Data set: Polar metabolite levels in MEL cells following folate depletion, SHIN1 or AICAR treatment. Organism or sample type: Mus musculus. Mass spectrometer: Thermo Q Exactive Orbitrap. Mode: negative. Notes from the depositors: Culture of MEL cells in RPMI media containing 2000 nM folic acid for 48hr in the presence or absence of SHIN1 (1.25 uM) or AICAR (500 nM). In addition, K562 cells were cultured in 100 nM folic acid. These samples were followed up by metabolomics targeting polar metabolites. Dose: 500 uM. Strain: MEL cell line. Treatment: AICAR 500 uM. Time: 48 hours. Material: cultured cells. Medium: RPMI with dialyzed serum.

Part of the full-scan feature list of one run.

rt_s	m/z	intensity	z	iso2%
647	219.031	6.3e5	-	-
647	133.009	5.4e5	-	-
647	474.948	4.7e5	-	-
647	76.970	4.0e5	-	-
647	556.973	3.0e5	-	-
647	352.981	2.9e5	-	-
647	274.980	2.9e5	-	-
647	105.024	2.5e5	-	-
647	292.067	2.3e5	-	-
647	316.936	2.3e5	-	-
647	378.961	2.1e5	-	-
647	133.008	2.1e5	-	-
647	296.962	2.0e5	-	-
647	105.047	1.8e5	-	-
647	218.035	1.7e5	-	-
647	304.007	1.3e5	-	-
647	237.025	1.3e5	-	-
647	430.958	1.2e5	-	-
647	105.006	1.0e5	-	-
647	474.974	8.8e4	-	-
647	154.983	8.4e4	-	-
647	491.734	7.3e4	-	-
649	291.016	9.5e5	-	-
649	105.023	8.8e5	-	-
649	247.026	7.7e5	-	-
649	78.959	5.3e5	-	-
649	71.014	4.4e5	-	-
649	193.035	3.2e5	-	-
649	277.037	3.1e5	-	-
649	274.025	2.8e5	-	-
649	174.947	2.8e5	-	-
649	104.990	2.5e5	-	-
649	246.030	2.4e5	-	-
649	480.982	2.3e5	-	-
649	290.019	2.3e5	-	-
649	347.002	2.1e5	-	-
649	580.059	2.1e5	-	-
649	168.990	1.9e5	-	-
649	224.978	1.8e5	-	-
649	522.053	1.8e5	-	-
649	90.752	1.7e5	-	-
649	194.946	1.7e5	-	-
649	502.951	1.7e5	-	-
649	236.987	1.7e5	-	-
649	105.027	1.7e5	-	-
649	87.028	1.5e5	-	-
649	176.936	1.4e5	-	-
649	394.939	1.3e5	-	-
649	105.010	1.2e5	-	-
649	198.973	1.1e5	-	-
649	204.999	1.1e5	-	-
652	337.082	8.9e5	1	-
652	507.042	5.8e5	1	-
652	161.045	4.6e5	-	-
652	365.053	2.5e5	-	-
652	506.046	1.8e5	-	-
652	141.019	1.1e5	-	-
652	629.136	1.1e5	-	-
652	304.030	1.0e5	-	-
652	496.956	9.0e4	-	-
654	249.041	2.4e5	-	-
654	105.048	1.5e5	-	-
656	289.032	1.0e6	-	-
656	426.981	6.9e5	-	-
656	407.007	5.7e5	-	-
656	146.009	3.3e5	-	-
656	445.053	2.4e5	-	-
656	259.057	2.4e5	-	-
656	467.044	2.0e5	-	-
656	504.959	1.5e5	-	-
658	146.993	9.2e5	-	-
658	385.026	5.1e5	-	-
658	254.697	1.5e5	-	-
661	72.993	1.1e6	-	-
661	534.969	8.2e5	-	-
661	350.041	3.6e5	-	-
661	96.977	2.9e5	-	-
661	675.961	2.8e5	-	-
663	135.071	1.0e6	-	-
663	134.987	9.0e5	-	-
663	207.022	8.5e5	-	-
663	135.040	8.1e5	-	-
663	135.018	7.7e5	-	-
663	307.047	6.9e5	-	-
663	86.001	4.2e5	-	-
663	118.014	3.4e5	-	-
663	705.970	3.3e5	-	-
663	105.757	3.0e5	-	-
663	833.958	2.6e5	-	-
665	452.983	7.8e5	-	-
665	379.032	6.1e5	-	-
665	244.961	5.6e5	-	-
665	331.493	5.0e5	-	-
665	751.960	4.3e5	-	-
665	944.006	3.5e5	-	-
665	417.021	3.2e5	-	-
665	74.001	3.2e5	-	-
665	81.777	2.7e5	-	-
665	81.778	2.5e5	-	-
665	625.936	2.5e5	-	-
665	158.925	2.3e5	-	-
667	103.003	1.1e6	-	-
667	392.903	1.0e6	-	-
667	631.970	8.4e5	-	-
667	145.014	7.1e5	-	-
667	374.036	6.7e5	-	-
667	135.049	6.3e5	-	-
667	528.457	5.4e5	-	-
667	252.490	4.8e5	-	-
667	529.458	3.8e5	-	-
667	264.975	3.7e5	-	-
667	271.463	3.6e5	-	-
667	90.971	3.5e5	-	-
667	757.965	3.2e5	-	-
667	262.972	2.4e5	-	-
670	545.967	6.7e5	-	-
670	282.019	6.1e5	-	-
670	135.043	5.0e5	-	-
671	505.955	1.4e5	-	-
672	704.987	6.2e5	-	-
672	134.988	6.1e5	-	-
672	189.051	4.5e5	-	-
672	76.970	4.1e5	-	-
672	130.051	1.4e5	-	-
674	423.046	1.0e6	-	-
674	279.052	5.5e5	-	-
674	391.031	3.8e5	-	-
674	103.051	3.5e5	-	-
674	423.060	3.4e5	-	-
674	422.984	3.0e5	-	-
674	289.115	2.9e5	-	-
674	402.994	2.8e5	-	-
674	479.108	2.8e5	-	-
674	321.026	2.3e5	-	-
674	713.505	1.7e5	-	-
674	102.019	1.6e5	-	-
677	157.011	7.7e5	-	-
677	135.040	3.7e5	-	-
677	334.041	3.3e5	-	-
677	135.044	2.8e5	-	-
677	364.082	2.8e5	-	-
677	338.072	2.2e5	-	-
677	189.004	1.8e5	-	-
677	185.020	1.3e5	-	-
679	422.999	7.1e5	-	-
679	319.043	2.6e5	-	-
679	306.046	2.6e5	-	-
679	309.506	2.3e5	-	-
679	96.977	2.1e5	-	-
679	507.102	1.9e5	1	-
679	152.995	1.2e5	-	-
679	116.035	1.2e5	-	-
679	194.996	1.1e5	-	-
681	742.070	5.6e5	-	-
681	157.025	5.3e5	-	-
681	467.044	5.2e5	-	-
681	114.019	3.5e5	-	-
681	158.009	3.2e5	-	-
681	135.018	2.3e5	-	-
681	135.013	2.1e5	-	-
681	142.051	1.0e5	-	-
683	241.057	8.8e5	-	-
683	425.080	7.5e5	1	-
683	113.024	5.3e5	-	-
683	115.003	4.8e5	-	-
683	589.107	4.7e5	-	-
683	120.025	4.6e5	-	-
683	426.030	3.9e5	-	-
683	603.104	3.4e5	-	-
683	429.087	2.7e5	-	-
683	161.026	2.5e5	-	-
683	395.081	2.2e5	-	-
683	471.076	1.8e5	-	-
683	121.040	1.8e5	-	-
683	113.035	1.6e5	-	-
683	747.209	1.6e5	-	-
683	73.029	8.5e4	-	-
686	131.035	4.2e5	-	-
686	310.988	4.0e5	-	-
686	185.009	2.9e5	-	-
686	423.060	2.2e5	-	-
686	380.015	2.1e5	-	-
686	422.056	2.0e5	-	-
686	309.992	1.3e5	-	-
686	223.047	1.1e5	-	-
686	243.014	1.1e5	-	-
686	588.111	1.0e5	-	-
686	112.040	7.5e4	-	-
688	206.030	2.3e5	-	-
688	114.056	1.6e5	-	-
690	135.044	1.7e5	-	-
690	400.993	8.9e4	-	-
692	245.993	5.2e5	-	-
692	368.976	3.4e5	-	-
692	170.009	2.2e5	-	-
692	349.054	2.0e5	-	-
692	291.016	1.5e5	-	-
692	140.980	1.4e5	-	-
692	365.033	1.4e5	-	-
692	280.960	1.4e5	-	-
